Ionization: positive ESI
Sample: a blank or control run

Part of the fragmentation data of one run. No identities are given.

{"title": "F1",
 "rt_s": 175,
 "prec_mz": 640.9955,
 "productMz": [641.0024,591.8969,574.8035,572.6169,555.0207,548.9412,541.7526,540.5226,531.3006,521.9852,509.5136,473.9740,456.9444,443.0860,428.9062,414.9476,402.4011,392.0408,374.9422,364.9848,336.0143,304.0382,290.1265,267.0523,240.8435,211.1170,129.0999,80.9469],
 "rel": [100.0,38.5,27.7,29.2,35.4,33.8,29.2,30.8,30.8,47.7,33.8,43.1,32.3,30.8,33.8,33.8,40.0,41.5,41.5,33.8,49.2,56.9,49.2,33.8,29.2,67.7,41.5,52.3]}

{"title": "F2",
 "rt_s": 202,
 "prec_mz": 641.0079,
 "productMz": [641.0016,638.3295,603.7733,603.0240,602.0123,575.9608,572.1049,567.5459,540.9830,515.4919,507.2618,398.9141,382.9503,378.0157,353.0177,313.0139,310.1003,309.8973,302.9540,293.0852,269.9701,257.1393,252.9513,235.0004,230.9934,224.0701,185.8938,173.0162],
 "rel": [100.0,19.3,20.2,23.9,45.9,19.3,27.5,27.5,27.5,23.9,26.6,22.0,23.9,20.2,20.2,18.3,20.2,30.3,22.9,22.0,21.1,19.3,16.5,37.6,22.9,21.1,26.6,29.3]}

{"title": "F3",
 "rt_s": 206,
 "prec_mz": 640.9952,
 "productMz": [641.0028,620.0919,603.8073,602.0276,557.0285,556.0656,532.4885,524.9249,521.0051,499.9320,492.9507,491.9611,488.5035,475.4950,438.4997,396.9746,351.1939,331.0457,309.0604,306.9973,288.0448,247.0482,229.9271,222.9154,182.1079,166.0875,162.9616,115.0356],
 "rel": [100.0,25.6,47.7,59.3,24.4,36.0,30.2,30.2,31.4,22.1,22.1,25.6,27.9,22.1,24.4,27.9,26.7,24.4,45.3,27.9,39.5,32.6,24.4,25.6,32.6,27.9,32.6,27.9]}

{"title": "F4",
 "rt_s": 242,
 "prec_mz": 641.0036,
 "productMz": [641.0023,621.0491,615.9329,607.3732,602.0211,596.7567,582.2047,580.9917,563.6156,554.9409,541.0115,475.5530,457.0280,452.2831,450.9726,446.0533,437.0356,419.0410,403.0935,357.0113,340.0712,291.9861,262.9423,205.1274],
 "rel": [76.4,29.2,33.3,37.5,100.0,23.6,22.2,34.7,38.9,29.2,22.2,37.5,44.4,41.7,25.0,26.4,22.2,48.6,33.3,25.0,33.3,36.1,30.6,26.4]}

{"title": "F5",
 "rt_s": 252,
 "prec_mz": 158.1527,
 "productMz": [158.1555,156.0277,125.0039,116.1037,115.0152,113.0612,102.0882,87.0341,86.0615,79.0001],
 "rel": [100.0,5.3,10.1,7.6,7.8,4.8,12.2,4.1,5.5,7.6]}

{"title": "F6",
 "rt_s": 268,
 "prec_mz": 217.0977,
 "productMz": [195.0059,192.9929,183.0207,174.9896,170.9938,149.0110],
 "rel": [54.8,76.2,100.0,95.2,61.9,57.1]}

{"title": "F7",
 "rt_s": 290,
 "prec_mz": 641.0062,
 "productMz": [622.0330,581.0684,576.0424,560.0076,541.0076,524.9553,514.4236,511.0084,504.2284,500.8794,490.7245,486.0598,444.7089,406.9769,406.9427,381.0011,380.0674,378.8977,369.2039,347.8809,342.8765,274.1749,255.0590,255.0191,249.1049,194.8855,191.0616,76.0428],
 "rel": [56.7,93.3,60.0,56.7,73.3,56.7,66.7,56.7,63.3,100.0,66.7,73.3,80.0,53.3,80.0,66.7,63.3,96.7,53.3,73.3,73.3,56.7,93.3,63.3,73.3,63.3,70.0,86.7]}

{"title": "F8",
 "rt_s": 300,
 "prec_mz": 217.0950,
 "productMz": [195.0334,193.0366,152.9830,149.0042,130.1348,100.9920],
 "rel": [90.6,68.8,93.7,50.0,53.1,100.0]}

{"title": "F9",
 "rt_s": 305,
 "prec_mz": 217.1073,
 "productMz": [217.1035,195.0151,183.1107,146.9947,139.0505],
 "rel": [100.0,5.3,13.3,10.3,5.9]}

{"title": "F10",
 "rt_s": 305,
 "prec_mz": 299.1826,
 "productMz": [299.1849,286.1284,281.1105,280.2266,265.0691,261.0921,259.0526,247.1251,247.0829,243.0208,207.0093,205.9869,205.1245,175.0117,98.9771,80.9462],
 "rel": [100.0,6.9,6.9,5.5,6.9,12.4,12.7,10.3,6.2,8.2,6.5,11.7,7.2,7.6,7.2,10.0]}

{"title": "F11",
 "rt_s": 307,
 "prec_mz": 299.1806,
 "productMz": [299.1838,257.2555,255.1776,253.1836,207.0289,182.0791,169.0258,167.0277,161.1313,135.0782],
 "rel": [100.0,8.5,7.2,11.3,8.1,9.4,9.7,6.0,5.3,6.3]}

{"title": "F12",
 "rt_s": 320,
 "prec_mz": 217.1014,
 "productMz": [217.1047,192.9587,191.1431,183.0132,179.0075,177.0136,128.9858],
 "rel": [100.0,8.1,12.5,5.6,12.8,6.5,5.0]}

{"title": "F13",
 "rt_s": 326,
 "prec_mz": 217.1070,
 "productMz": [217.1041,206.0389,199.1138,194.0858,193.0009,155.9462,149.9990],
 "rel": [100.0,4.6,10.9,6.1,5.3,4.3,7.6]}

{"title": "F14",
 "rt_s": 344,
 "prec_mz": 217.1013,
 "productMz": [217.1030,183.0177,169.0589,160.1195,158.9937,148.9982,140.9913,133.0536,122.9684,99.0436],
 "rel": [100.0,7.5,4.9,4.9,4.7,7.1,7.1,10.6,6.0,4.7]}

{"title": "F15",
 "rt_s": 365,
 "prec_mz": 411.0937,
 "productMz": [411.0950,409.1371,398.4786,387.0144,381.9909,371.0099,365.1470,355.2873,355.0198,354.9914,345.1128,339.9920,315.0956,312.0786,311.2544,282.0422,275.9870,266.9515,245.9372,242.0492,145.0096,137.1333,112.9957],
 "rel": [100.0,5.5,6.0,3.8,5.0,7.2,4.1,4.8,4.8,5.8,5.3,5.8,4.3,6.2,4.3,6.7,8.2,5.0,5.3,7.2,6.0,3.8,5.5]}

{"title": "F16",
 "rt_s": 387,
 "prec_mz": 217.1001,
 "productMz": [217.1037,211.0955,193.0009,182.0818,175.9887,100.9268,92.9018],
 "rel": [100.0,10.3,4.7,9.4,6.5,8.5,5.9]}

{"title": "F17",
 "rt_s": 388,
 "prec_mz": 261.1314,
 "productMz": [261.1335,259.1198,248.1101,245.0514,243.1445,243.0559,242.1555,237.0130,228.8975,223.0884,174.9924,124.0451],
 "rel": [100.0,4.6,8.2,7.0,10.6,6.2,4.1,4.1,5.0,6.5,4.8,5.0]}

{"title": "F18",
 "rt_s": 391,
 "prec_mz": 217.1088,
 "productMz": [200.0605,198.0770,192.9666,177.0000,174.9570,165.0332,129.9741,115.0371,84.0572],
 "rel": [100.0,78.8,87.9,81.8,84.9,100.0,57.6,66.7,72.7]}

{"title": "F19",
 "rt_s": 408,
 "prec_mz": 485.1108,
 "productMz": [485.1151,483.3617,441.8999,441.2509,438.2321,423.2968,420.9796,403.1718,374.1006,354.0336,351.1789,343.0177,321.1514,297.1061,297.0837,294.9738,279.1448,250.9903,223.0455,207.0499,191.0011,173.0787,142.9383,121.1006,101.0614,95.0117,89.0605,80.9471],
 "rel": [100.0,2.8,2.8,2.6,4.6,2.8,4.0,4.6,2.3,3.7,2.3,3.2,2.8,3.9,3.6,3.3,5.0,4.6,2.8,3.3,4.6,4.1,3.0,3.6,3.9,3.6,3.2,3.2]}

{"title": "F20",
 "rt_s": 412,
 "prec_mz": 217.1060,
 "productMz": [217.1061,209.0123,181.0512,174.9970,153.9337,151.9447],
 "rel": [100.0,4.3,3.9,10.8,4.3,6.0]}

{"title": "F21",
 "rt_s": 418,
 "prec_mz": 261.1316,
 "productMz": [261.1297,252.0188,242.1386,238.9533,227.1301,172.9449,143.9961],
 "rel": [100.0,7.0,7.3,7.6,6.3,5.4,7.3]}

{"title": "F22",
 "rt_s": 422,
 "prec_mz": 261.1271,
 "productMz": [261.1291,234.0001,227.1602,221.0328,205.0968,200.0934,189.0941,159.0056,147.0110],
 "rel": [100.0,5.5,7.3,4.4,6.0,6.5,7.9,5.2,6.8]}

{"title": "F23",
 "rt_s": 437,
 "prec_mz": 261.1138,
 "productMz": [241.0899,219.0142,203.1174],
 "rel": [57.6,60.6,100.0]}

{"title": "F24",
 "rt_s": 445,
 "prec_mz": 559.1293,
 "productMz": [559.1322,557.3218,556.4112,545.0519,469.0608,468.0543,430.7995,413.1562,412.1676,399.2550,391.9767,375.0723,373.0937,362.0374,357.0732,311.2248,301.0578,299.0675,283.2659,244.8967,238.8504,227.0441,225.0413,225.0109,223.0594,191.9127,174.9616,156.9812],
 "rel": [100.0,2.8,2.8,3.3,3.8,3.0,3.3,4.0,4.1,2.8,2.5,2.9,5.8,3.1,3.9,2.8,2.9,7.0,4.0,4.5,2.9,4.5,4.6,4.3,7.9,3.1,3.1,3.1]}

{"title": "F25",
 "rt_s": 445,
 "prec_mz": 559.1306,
 "productMz": [559.1323,556.1702,538.0554,510.9599,501.0117,395.2243,391.9378,376.9048,374.0983,373.1014,373.0665,372.1147,371.1025,365.3425,357.0723,355.0673,310.1599,301.0608,300.0844,298.0866,281.0486,267.9953,239.1115,229.0211,225.0437,224.0636,223.0671,193.0054],
 "rel": [100.0,2.7,2.5,2.0,2.9,3.2,2.5,2.1,9.1,5.9,3.8,2.5,2.9,2.4,2.8,3.6,3.0,3.8,2.0,2.3,3.0,2.0,2.0,2.4,8.6,4.8,6.0,2.3]}

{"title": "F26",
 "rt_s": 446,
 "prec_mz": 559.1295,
 "productMz": [559.1321,556.3143,523.0156,499.1695,493.4382,430.9503,401.2162,381.3318,374.1004,373.0984,372.1092,371.1041,357.0785,349.8070,331.2203,302.0552,301.0621,300.9561,299.0801,288.0107,283.0451,266.9911,266.0541,227.0584,225.0664,224.0660,223.0679,155.0982],
 "rel": [100.0,2.2,2.0,2.4,2.8,2.7,2.0,2.5,6.6,14.7,2.8,2.5,2.4,2.2,2.7,3.2,5.8,2.6,2.4,2.6,2.0,2.5,3.2,2.6,5.0,4.4,1.9,3.1]}

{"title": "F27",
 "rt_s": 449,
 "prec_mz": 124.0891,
 "productMz": [124.0852,124.0403,123.0918,123.0571],
 "rel": [100.0,3.7,11.5,3.3]}

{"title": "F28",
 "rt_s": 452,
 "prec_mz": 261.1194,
 "productMz": [259.1160,221.7652],
 "rel": [95.0,100.0]}

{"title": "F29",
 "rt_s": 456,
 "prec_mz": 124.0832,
 "productMz": [124.0864,124.0648,124.0376,123.0915,123.0707],
 "rel": [100.0,3.3,6.7,18.6,8.3]}

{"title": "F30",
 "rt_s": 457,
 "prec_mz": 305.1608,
 "productMz": [303.1881,303.1416,289.2404,288.0411,274.8788,236.9874,207.0594,187.0981,182.0827,172.0269,169.0204,114.0531,80.9486],
 "rel": [57.1,100.0,66.7,57.1,57.1,52.4,50.0,47.6,42.9,40.5,52.4,64.3,50.0]}

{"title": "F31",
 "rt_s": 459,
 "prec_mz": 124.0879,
 "productMz": [124.0861,123.9665],
 "rel": [100.0,4.8]}

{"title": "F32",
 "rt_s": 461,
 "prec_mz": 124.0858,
 "productMz": [124.0852,93.0223,83.0551],
 "rel": [100.0,16.4,6.1]}

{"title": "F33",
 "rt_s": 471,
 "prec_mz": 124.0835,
 "productMz": [124.0881,124.0299,123.0907],
 "rel": [100.0,4.1,10.2]}

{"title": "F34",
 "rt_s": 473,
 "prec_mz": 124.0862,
 "productMz": [124.0856,124.0369,123.0949,123.0517],
 "rel": [100.0,3.3,11.3,6.0]}

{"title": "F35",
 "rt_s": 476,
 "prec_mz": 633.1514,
 "productMz": [633.1504,631.6149,629.3920,585.8655,574.4872,519.2976,489.3347,448.1235,446.1190,444.2590,396.9993,377.1446,373.0990,372.1049,371.1006,358.9954,335.1754,331.0855,313.2382,299.0531,271.9759,270.9723,257.1360,249.0740,229.9923,227.0375,225.0643,82.9434],
 "rel": [100.0,7.4,5.9,5.9,6.2,7.1,9.6,6.8,7.1,6.5,6.5,5.9,17.7,6.8,13.6,9.0,6.8,6.8,6.5,7.7,6.5,5.9,6.2,6.2,6.8,11.1,7.4,5.6]}

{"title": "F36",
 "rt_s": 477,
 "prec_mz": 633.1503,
 "productMz": [633.1500,631.6263,586.9925,538.3191,480.9148,448.1284,446.1293,445.1365,374.1039,373.1009,372.0992,371.1003,356.0780,342.7687,330.7733,308.1203,300.0657,299.0735,286.9925,285.0237,268.9760,265.0170,250.9754,241.0780,225.0611,223.0588,165.9901,164.9297],
 "rel": [100.0,1.9,1.6,1.6,1.8,1.7,2.0,1.7,2.0,8.7,6.7,2.5,3.2,1.5,1.8,1.6,3.6,1.9,1.8,1.6,1.7,1.6,1.5,1.8,3.6,3.4,1.8,1.5]}

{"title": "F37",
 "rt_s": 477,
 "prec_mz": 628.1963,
 "productMz": [626.0257,446.1345,445.1133,373.0843,372.1094,371.1028,371.0687,359.0343,357.0768,356.0722,355.0765,342.0172,302.0517,301.0640,299.0612,285.0082,281.0520,277.1439,227.9610,226.0436,225.0433,224.0643,223.0628,209.0166,195.1089,191.0012,145.9071,123.0385],
 "rel": [10.8,13.1,20.8,12.5,25.6,100.0,19.4,16.8,8.5,22.8,44.7,8.8,10.5,22.5,27.6,37.6,13.4,9.4,9.4,9.7,33.9,15.1,45.0,8.8,10.3,9.7,9.7,8.0]}

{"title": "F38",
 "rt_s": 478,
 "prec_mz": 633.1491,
 "productMz": [633.1536,568.9301,533.0606,447.1169,432.0905,374.1389,374.0917,373.0999,372.1022,371.1043,360.9224,358.0645,357.0701,356.0767,355.0685,301.0595,300.0632,299.0628,282.2744,268.9908,233.1736,230.9244,227.0434,226.0435,225.0519,223.0623,207.0127,85.1018],
 "rel": [100.0,1.8,1.9,4.6,1.8,1.9,1.9,11.2,5.4,6.4,2.2,3.1,9.4,2.1,5.0,2.1,2.7,3.5,2.0,2.6,3.1,1.9,1.8,2.8,2.1,3.5,2.5,2.2]}

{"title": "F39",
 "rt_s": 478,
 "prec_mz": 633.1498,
 "productMz": [633.1519,631.3682,490.7616,477.0786,454.2447,447.0872,446.1161,431.0804,398.1109,376.0947,374.0768,373.1044,372.0995,371.0982,359.0325,357.0695,335.0392,311.3174,299.0869,288.7473,286.0107,269.2245,268.0100,226.0633,225.0586,224.0649,223.0637,149.0493],
 "rel": [100.0,2.7,1.7,1.6,1.5,2.1,2.1,1.9,1.5,2.3,2.9,8.4,3.0,2.0,2.3,8.2,1.6,2.0,2.6,1.5,4.9,1.6,1.6,2.2,4.6,2.1,6.6,2.4]}

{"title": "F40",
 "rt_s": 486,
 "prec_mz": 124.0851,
 "productMz": [124.0876,115.9579,80.0595],
 "rel": [100.0,5.0,4.6]}

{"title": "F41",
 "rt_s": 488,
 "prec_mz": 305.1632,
 "productMz": [305.1588,303.1371,165.0698],
 "rel": [100.0,10.2,5.2]}

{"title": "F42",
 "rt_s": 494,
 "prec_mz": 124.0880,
 "productMz": [124.0871,107.0520,82.0642],
 "rel": [100.0,3.5,2.4]}

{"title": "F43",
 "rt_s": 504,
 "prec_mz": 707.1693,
 "productMz": [707.1696,705.4144,703.2503,644.9829,547.7143,456.3218,448.1207,373.1002,372.0980,351.1564,345.0070,291.3006,286.0053,285.0085,284.0333,283.9632,266.9971,255.1873,241.1987,233.1732,230.0031,224.1649,223.0666,221.1397,196.8651,146.1007,112.0503,99.0786],
 "rel": [100.0,4.1,4.0,6.8,4.3,5.3,4.8,4.6,4.9,4.6,4.5,5.1,4.0,4.5,3.8,4.1,8.8,4.6,5.9,4.0,5.3,4.5,6.7,4.0,4.1,5.1,4.3,4.8]}

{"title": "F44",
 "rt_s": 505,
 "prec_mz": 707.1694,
 "productMz": [707.1667,704.6516,704.3068,703.2250,606.4754,509.7116,487.3125,474.3123,447.1247,431.0971,394.0506,373.1022,372.1003,371.0959,357.0699,353.2100,329.8790,321.1988,302.0547,301.0615,299.0590,287.0101,284.9995,283.0302,226.0387,223.0607,214.1370,195.0664],
 "rel": [100.0,2.1,2.0,2.3,2.4,2.5,2.4,2.3,5.2,2.4,1.9,3.9,9.1,2.7,5.2,2.1,2.3,2.3,2.4,2.8,2.3,2.4,2.1,2.2,3.5,3.3,2.6,2.0]}

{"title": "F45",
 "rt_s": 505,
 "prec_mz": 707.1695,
 "productMz": [707.1719,541.6953,448.1232,447.1368,373.1059,372.1005,371.1010,366.2139,355.0659,345.1532,301.0658,300.0617,285.0136,282.0506,281.0504,266.9923,250.9907,225.0446,223.0631,203.0564,188.0300,184.9997,169.1277,158.0167,147.0661,133.0890,115.0846,109.1104],
 "rel": [100.0,2.5,3.7,4.0,4.7,4.1,6.9,2.3,6.0,2.7,4.1,5.0,3.2,3.3,2.7,4.3,3.0,4.8,4.9,2.5,2.6,2.7,2.7,2.6,3.3,2.8,2.9,3.4]}

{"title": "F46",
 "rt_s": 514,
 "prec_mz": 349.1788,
 "productMz": [347.2104,347.1747,308.9570,248.1448,209.0757,207.0614,150.0987,135.0433,98.9852,89.0613],
 "rel": [69.7,51.5,66.7,100.0,93.9,63.6,54.5,63.6,100.0,69.7]}

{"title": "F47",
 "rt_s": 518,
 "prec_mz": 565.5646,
 "productMz": [565.5708,563.5790,563.3621,476.6755,402.7409,389.8051,328.3478,327.3327,311.3149,310.3123,309.3266,309.2997,306.1364,300.2983,299.3091,284.8244,283.2802,282.2809,281.2935,267.1709,250.2505,242.8501,214.1254,207.0521,195.0591,164.9066,159.1163,127.1052],
 "rel": [100.0,9.3,9.6,8.0,7.6,6.3,9.0,7.6,19.9,50.8,14.0,6.3,7.3,6.6,16.3,8.0,13.6,41.5,39.2,13.6,9.3,8.6,8.0,12.3,7.3,6.3,6.3,6.3]}

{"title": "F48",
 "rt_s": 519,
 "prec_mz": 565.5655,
 "productMz": [565.5691,563.4315,563.3549,562.5734,499.3716,476.9089,384.8517,371.2205,328.3358,327.3708,327.3469,327.1432,312.3166,311.3220,310.3115,309.3288,302.8316,299.3112,297.1320,285.8219,283.2845,282.2789,281.2847,237.1060,229.1197,199.0334,191.8842,109.1018],
 "rel": [100.0,10.7,11.4,7.2,6.5,6.2,9.8,10.7,11.4,8.5,10.7,7.8,7.5,23.4,62.5,7.5,7.2,6.5,8.5,10.1,10.7,55.7,17.6,6.8,5.9,6.5,8.8,9.1]}

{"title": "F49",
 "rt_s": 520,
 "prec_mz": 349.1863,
 "productMz": [349.1853,347.2911,347.1621,310.3062,159.0773,95.0874,89.0575],
 "rel": [100.0,6.4,5.6,5.4,4.5,3.8,4.7]}

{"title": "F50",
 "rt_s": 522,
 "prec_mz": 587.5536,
 "productMz": [587.5485,585.4257,585.0745,558.0421,555.4020,544.6388,539.4510,508.6175,503.0480,345.7790,324.9716,319.2018,317.9975,309.1310,309.0944,304.9851,302.2117,288.9299,284.8071,281.2626,251.1264,233.0668,226.0777,209.0761,207.9694,182.0311,173.0777,109.0995],
 "rel": [100.0,4.7,5.2,5.4,5.7,4.9,7.4,5.7,4.7,6.4,8.9,5.7,6.2,4.5,5.7,5.4,7.9,5.2,4.5,4.9,5.4,4.5,7.9,6.2,5.4,4.7,5.4,7.2]}

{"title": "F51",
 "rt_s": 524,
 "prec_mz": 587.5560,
 "productMz": [586.0402,585.4351,569.3470,561.9265,558.0106,547.0533,533.2567,469.9207,454.7791,420.2833,419.1824,416.9723,406.9680,319.2605,309.2401,289.9955,283.3029,281.2975,264.9937,255.0827,249.2249,245.0253,238.1369,208.9183,203.0698,191.8972,181.9491,135.0848],
 "rel": [100.0,82.6,39.1,41.3,65.2,43.5,41.3,54.3,52.2,39.1,41.3,56.5,50.0,39.1,52.2,52.2,58.7,47.8,56.5,39.1,47.8,43.5,54.3,54.3,47.8,36.9,52.2,56.5]}
